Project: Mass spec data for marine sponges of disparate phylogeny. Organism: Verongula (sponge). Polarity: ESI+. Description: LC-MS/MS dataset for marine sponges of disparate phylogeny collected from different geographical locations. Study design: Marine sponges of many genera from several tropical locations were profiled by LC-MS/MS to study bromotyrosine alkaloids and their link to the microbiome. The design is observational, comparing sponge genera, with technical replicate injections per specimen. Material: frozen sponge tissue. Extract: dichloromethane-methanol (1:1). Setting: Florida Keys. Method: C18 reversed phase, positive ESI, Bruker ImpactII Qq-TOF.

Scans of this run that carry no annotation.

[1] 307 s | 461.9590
(461.959,0.46)
(459.961,0.19)
(111.074,0.07)
(110.071,1.00)

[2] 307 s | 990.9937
(499.002,0.07)
(497.999,0.45)
(497.004,0.18)
(496.001,1.00)
(495.006,0.08)
(494.002,0.44)
(157.108,0.05)
(98.060,0.07)

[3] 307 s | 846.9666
(354.974,0.05)
(353.970,0.40)
(352.976,0.14)
(351.972,1.00)
(350.978,0.07)
(349.975,0.44)
(292.899,0.05)

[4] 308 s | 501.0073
(499.001,0.29)
(497.999,1.00)
(296.876,0.14)
(200.114,0.06)
(157.108,0.13)
(98.060,0.11)

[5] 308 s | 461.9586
(461.959,0.47)
(459.961,0.19)
(111.074,0.05)
(110.071,1.00)

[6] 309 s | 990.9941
(499.002,0.06)
(497.999,0.43)
(497.004,0.17)
(496.001,1.00)
(495.005,0.08)
(494.002,0.46)
(157.108,0.05)
(98.060,0.07)

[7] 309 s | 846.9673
(354.974,0.04)
(353.971,0.41)
(352.976,0.13)
(351.973,1.00)
(350.978,0.06)
(349.975,0.44)
(292.900,0.05)

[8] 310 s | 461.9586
(461.959,0.46)
(459.961,0.19)
(111.074,0.06)
(110.071,1.00)

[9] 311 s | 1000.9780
(499.002,0.06)
(497.999,0.39)
(497.004,0.17)
(496.001,1.00)
(495.005,0.09)
(494.003,0.46)
(157.108,0.05)
(98.060,0.06)

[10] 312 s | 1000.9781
(499.001,0.06)
(497.998,0.42)
(497.003,0.17)
(496.000,1.00)
(495.006,0.08)
(494.002,0.48)
(157.108,0.06)
(98.060,0.06)

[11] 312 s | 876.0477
(499.001,0.04)
(497.998,0.31)
(497.004,0.16)
(496.000,1.00)
(495.005,0.09)
(494.003,0.51)
(157.108,0.08)
(131.129,0.05)
(98.060,0.12)

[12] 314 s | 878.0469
(503.987,0.10)
(499.001,0.08)
(497.999,0.48)
(497.003,0.18)
(496.000,1.00)
(495.005,0.07)
(494.003,0.37)
(294.878,0.04)
(157.108,0.08)
(131.129,0.05)
(98.060,0.13)
